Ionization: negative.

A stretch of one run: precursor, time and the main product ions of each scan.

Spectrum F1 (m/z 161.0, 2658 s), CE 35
mz <- c(58.0, 73.0, 93.1, 98.1, 101.1, 113.0, 115.8, 117.9, 125.0, 126.0, 130.8, 133.0, 160.9)
rel_int <- c(15, 20, 9, 19, 18, 20, 15, 12, 323, 22, 45, 10, 1000)

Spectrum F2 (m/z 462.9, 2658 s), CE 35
mz <- c(161.0, 218.8, 220.8, 394.9, 402.8, 403.8, 404.8, 405.9, 415.8, 417.6)
rel_int <- c(34, 56, 85, 42, 27, 140, 1000, 152, 34, 32)

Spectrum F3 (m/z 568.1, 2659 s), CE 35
mz <- c(206.9, 218.9, 304.2, 322.8, 324.8, 347.8, 348.8, 432.8, 498.0, 498.9, 499.9, 500.7, 508.9, 510.9, 521.1, 521.9, 523.1, 549.5, 550.4)
rel_int <- c(276, 31, 174, 47, 33, 1000, 73, 40, 27, 66, 41, 107, 42, 87, 56, 58, 35, 25, 26)

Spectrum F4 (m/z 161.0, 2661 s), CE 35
mz <- c(60.0, 72.3, 88.8, 96.8, 113.0, 116.2, 124.9, 126.1, 133.0, 143.0, 161.0)
rel_int <- c(22, 34, 31, 36, 21, 106, 747, 64, 94, 85, 1000)

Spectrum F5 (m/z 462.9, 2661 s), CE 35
mz <- c(160.9, 219.0, 221.0, 394.2, 394.8, 402.9, 404.0, 404.8, 405.8, 415.8, 418.2)
rel_int <- c(22, 67, 66, 26, 41, 25, 241, 1000, 200, 59, 30)

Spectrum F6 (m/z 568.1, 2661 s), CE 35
mz <- c(207.1, 219.0, 304.0, 322.7, 347.9, 348.9, 430.6, 432.6, 498.5, 500.1, 500.9, 508.8, 520.4, 521.5, 522.8, 524.8, 544.5)
rel_int <- c(154, 27, 136, 26, 1000, 24, 25, 28, 59, 44, 76, 62, 24, 73, 99, 27, 25)

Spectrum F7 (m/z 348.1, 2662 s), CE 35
mz <- c(207.0, 208.1, 278.8, 280.9, 290.9, 304.0, 305.1)
rel_int <- c(1000, 65, 85, 34, 391, 988, 73)

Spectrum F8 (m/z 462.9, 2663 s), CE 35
mz <- c(161.0, 219.0, 220.3, 221.0, 394.8, 402.8, 403.8, 404.8, 405.8, 415.8, 416.7, 417.9)
rel_int <- c(22, 74, 22, 56, 61, 70, 94, 1000, 113, 40, 32, 22)

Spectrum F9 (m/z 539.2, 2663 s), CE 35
mz <- c(348.8, 469.8, 470.8, 480.9, 492.6, 493.7, 495.1, 496.6, 522.1)
rel_int <- c(37, 42, 42, 23, 64, 32, 1000, 54, 57)

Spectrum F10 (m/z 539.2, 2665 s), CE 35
mz <- c(469.9, 492.9, 495.0, 495.8, 496.7, 520.9, 522.2)
rel_int <- c(21, 47, 1000, 34, 65, 25, 59)

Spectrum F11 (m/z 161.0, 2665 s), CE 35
mz <- c(89.0, 92.8, 101.0, 124.3, 125.0, 131.1, 132.9, 160.9)
rel_int <- c(42, 105, 24, 26, 706, 26, 22, 1000)

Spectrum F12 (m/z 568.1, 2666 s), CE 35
mz <- c(207.0, 218.9, 304.2, 322.9, 324.8, 347.8, 349.0, 430.4, 432.9, 484.8, 498.7, 500.1, 500.9, 508.7, 511.0, 520.7, 521.7, 522.8)
rel_int <- c(110, 36, 146, 46, 34, 1000, 49, 22, 29, 24, 50, 61, 67, 27, 38, 25, 46, 74)

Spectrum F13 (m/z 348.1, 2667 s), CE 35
mz <- c(207.0, 208.1, 278.9, 280.9, 290.9, 304.0, 305.0)
rel_int <- c(1000, 43, 64, 26, 405, 984, 71)

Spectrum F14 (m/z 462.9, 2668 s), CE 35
mz <- c(160.9, 163.0, 218.9, 220.9, 395.0, 402.9, 403.9, 404.8, 405.8, 415.9)
rel_int <- c(22, 32, 65, 62, 42, 33, 140, 1000, 134, 28)

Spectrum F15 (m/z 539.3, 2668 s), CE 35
mz <- c(348.9, 386.1, 402.9, 425.1, 469.8, 470.9, 480.8, 491.9, 493.1, 494.1, 495.1, 496.3, 496.9, 520.0, 520.8, 522.1)
rel_int <- c(37, 21, 30, 21, 33, 43, 22, 42, 52, 65, 1000, 62, 65, 29, 26, 58)

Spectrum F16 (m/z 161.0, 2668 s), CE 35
mz <- c(73.0, 80.2, 85.0, 92.7, 97.8, 113.0, 115.0, 116.1, 116.9, 124.9, 125.9, 126.8, 131.3, 132.0, 140.9, 143.1, 161.0)
rel_int <- c(23, 23, 18, 25, 18, 69, 24, 15, 15, 275, 43, 14, 33, 18, 21, 98, 1000)

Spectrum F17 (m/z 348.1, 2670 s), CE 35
mz <- c(207.0, 208.1, 278.9, 280.8, 290.9, 304.0, 305.0)
rel_int <- c(1000, 36, 61, 31, 407, 956, 58)

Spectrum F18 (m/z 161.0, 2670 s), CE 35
mz <- c(72.9, 88.8, 113.0, 116.0, 125.0, 127.0, 129.8, 132.0, 142.9, 160.9)
rel_int <- c(67, 65, 30, 27, 293, 27, 41, 59, 27, 1000)

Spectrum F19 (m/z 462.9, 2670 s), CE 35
mz <- c(162.9, 219.0, 219.9, 221.0, 394.8, 402.9, 403.8, 404.8, 405.8, 415.9)
rel_int <- c(27, 51, 21, 58, 38, 21, 130, 1000, 141, 41)

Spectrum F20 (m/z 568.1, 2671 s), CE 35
mz <- c(206.9, 218.9, 304.0, 347.3, 347.9, 432.7, 498.8, 500.7, 509.0, 510.8, 521.1, 522.3, 523.0, 523.8, 524.7)
rel_int <- c(236, 37, 165, 91, 1000, 42, 26, 138, 75, 39, 79, 40, 39, 27, 20)

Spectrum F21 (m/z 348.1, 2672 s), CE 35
mz <- c(207.0, 208.1, 278.8, 281.0, 290.9, 304.0, 305.0)
rel_int <- c(956, 34, 66, 29, 356, 1000, 49)

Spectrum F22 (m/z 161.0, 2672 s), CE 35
mz <- c(59.0, 70.9, 89.1, 97.2, 115.8, 116.9, 124.9, 130.8, 132.1, 134.0, 160.9)
rel_int <- c(31, 23, 32, 34, 53, 29, 690, 62, 43, 100, 1000)

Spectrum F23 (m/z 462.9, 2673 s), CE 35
mz <- c(160.9, 218.9, 220.2, 221.0, 372.1, 394.9, 404.0, 404.8, 405.9, 415.8, 417.0)
rel_int <- c(30, 54, 26, 57, 20, 41, 229, 1000, 110, 36, 26)

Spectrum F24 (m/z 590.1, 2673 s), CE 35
mz <- c(207.0, 208.0, 218.9, 279.1, 304.0, 305.3, 347.7, 448.8, 449.8, 462.9, 464.7, 496.8, 506.8, 519.8, 520.9, 522.0, 522.7, 529.9, 531.9, 532.8, 541.8, 542.6, 543.7, 544.9, 546.2, 547.3, 570.7, 573.1)
rel_int <- c(682, 51, 45, 55, 690, 71, 65, 687, 193, 195, 45, 43, 44, 56, 209, 166, 1000, 48, 670, 217, 46, 148, 162, 99, 99, 43, 62, 53)

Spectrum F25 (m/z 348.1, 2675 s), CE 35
mz <- c(207.0, 208.1, 278.9, 281.0, 290.9, 304.0, 305.0)
rel_int <- c(1000, 49, 52, 31, 386, 993, 84)

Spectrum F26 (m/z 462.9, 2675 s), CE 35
mz <- c(161.0, 219.0, 221.0, 394.7, 402.7, 404.0, 404.9, 405.9, 415.7, 417.9)
rel_int <- c(28, 41, 50, 38, 28, 172, 1000, 149, 46, 25)

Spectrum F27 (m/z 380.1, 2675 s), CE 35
mz <- c(242.8, 265.0, 266.0, 302.0, 303.1, 305.9, 310.9, 320.7, 322.8, 345.8)
rel_int <- c(42, 382, 55, 1000, 153, 25, 34, 22, 25, 32)

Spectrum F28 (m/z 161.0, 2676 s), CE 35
mz <- c(58.9, 70.9, 85.0, 88.6, 99.0, 101.1, 113.8, 114.8, 124.9, 125.9, 131.2, 143.0, 161.0)
rel_int <- c(35, 50, 92, 39, 52, 31, 31, 239, 1000, 210, 123, 146, 865)

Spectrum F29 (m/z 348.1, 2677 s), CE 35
mz <- c(207.0, 208.1, 278.8, 280.9, 290.9, 304.0, 305.1)
rel_int <- c(1000, 42, 75, 37, 384, 994, 63)

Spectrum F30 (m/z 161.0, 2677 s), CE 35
mz <- c(73.0, 85.1, 89.0, 114.2, 114.9, 118.0, 124.9, 126.0, 142.0, 160.9)
rel_int <- c(25, 45, 128, 45, 42, 41, 587, 66, 78, 1000)

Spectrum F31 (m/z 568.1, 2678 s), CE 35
mz <- c(207.0, 218.8, 304.1, 323.0, 324.8, 347.9, 348.8, 407.2, 408.2, 430.8, 432.7, 498.1, 498.8, 500.0, 500.8, 508.8, 510.6, 521.8, 522.9)
rel_int <- c(160, 21, 220, 44, 31, 1000, 54, 184, 26, 20, 58, 24, 36, 39, 81, 65, 40, 74, 24)

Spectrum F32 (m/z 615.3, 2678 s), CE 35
mz <- c(306.1, 545.6, 546.8, 567.7, 568.8, 571.1, 572.1)
rel_int <- c(31, 24, 26, 76, 38, 1000, 71)

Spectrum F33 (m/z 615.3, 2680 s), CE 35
mz <- c(306.1, 545.7, 546.5, 567.8, 569.0, 569.9, 571.2, 572.2)
rel_int <- c(29, 26, 21, 54, 24, 20, 1000, 91)

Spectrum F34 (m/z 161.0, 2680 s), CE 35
mz <- c(115.0, 117.0, 124.9, 125.6, 131.0, 161.0)
rel_int <- c(56, 58, 209, 48, 59, 1000)

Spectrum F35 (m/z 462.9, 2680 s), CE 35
mz <- c(160.9, 163.0, 218.8, 220.9, 394.5, 402.8, 403.8, 404.8, 405.9, 415.9)
rel_int <- c(30, 22, 48, 54, 48, 22, 95, 1000, 172, 43)

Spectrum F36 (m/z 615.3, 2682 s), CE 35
mz <- c(567.8, 568.9, 571.1, 572.1)
rel_int <- c(46, 22, 1000, 73)

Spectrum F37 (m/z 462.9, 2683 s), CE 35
mz <- c(160.8, 218.9, 221.0, 394.9, 403.0, 403.8, 404.8, 405.8, 415.8, 417.7)
rel_int <- c(24, 59, 52, 40, 32, 121, 1000, 178, 37, 35)

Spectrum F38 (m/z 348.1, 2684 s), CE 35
mz <- c(207.0, 208.1, 278.9, 281.0, 290.9, 304.0, 305.0)
rel_int <- c(940, 40, 64, 36, 361, 1000, 63)

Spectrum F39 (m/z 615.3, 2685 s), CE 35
mz <- c(567.7, 571.1, 572.3)
rel_int <- c(30, 1000, 61)

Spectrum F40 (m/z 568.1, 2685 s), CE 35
mz <- c(207.1, 304.2, 322.9, 347.9, 349.0, 407.1, 408.1, 432.7, 498.7, 500.0, 500.7, 508.7, 511.0, 521.3, 521.9, 523.0, 524.6)
rel_int <- c(181, 143, 48, 1000, 39, 446, 96, 50, 60, 59, 84, 49, 27, 40, 90, 71, 24)

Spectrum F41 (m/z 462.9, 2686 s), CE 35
mz <- c(218.9, 220.9, 394.8, 403.0, 404.1, 404.9, 405.8, 415.9)
rel_int <- c(65, 90, 57, 22, 153, 1000, 201, 21)

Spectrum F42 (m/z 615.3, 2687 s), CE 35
mz <- c(571.1, 572.2)
rel_int <- c(1000, 69)

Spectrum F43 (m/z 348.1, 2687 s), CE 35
mz <- c(207.0, 208.1, 278.8, 280.9, 290.8, 304.0, 305.1)
rel_int <- c(1000, 34, 63, 29, 384, 957, 63)

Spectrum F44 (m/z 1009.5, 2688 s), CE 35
mz <- c(963.2, 964.1)
rel_int <- c(1000, 42)

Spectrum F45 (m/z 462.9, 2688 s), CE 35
mz <- c(160.9, 162.8, 218.9, 220.8, 379.8, 395.0, 403.1, 404.1, 404.8, 405.9, 416.0)
rel_int <- c(23, 26, 63, 39, 23, 54, 40, 217, 1000, 147, 33)

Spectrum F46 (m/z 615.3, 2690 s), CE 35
mz <- c(571.1, 572.2)
rel_int <- c(1000, 63)

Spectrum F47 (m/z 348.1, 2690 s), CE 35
mz <- c(206.9, 208.1, 279.0, 280.8, 290.9, 304.0, 305.1)
rel_int <- c(1000, 47, 53, 31, 409, 982, 68)

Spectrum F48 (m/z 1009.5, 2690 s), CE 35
mz <- c(963.1, 964.1)
rel_int <- c(1000, 28)

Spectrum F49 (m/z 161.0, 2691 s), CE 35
mz <- c(88.6, 93.3, 124.9, 125.9, 127.2, 130.9, 131.6, 133.2, 160.9)
rel_int <- c(18, 14, 412, 23, 25, 125, 28, 75, 1000)

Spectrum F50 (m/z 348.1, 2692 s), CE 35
mz <- c(207.0, 208.0, 278.8, 280.9, 290.9, 304.0, 305.1)
rel_int <- c(999, 45, 81, 33, 437, 1000, 62)

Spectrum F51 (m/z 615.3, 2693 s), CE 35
mz <- c(567.7, 571.1, 572.2)
rel_int <- c(37, 1000, 87)
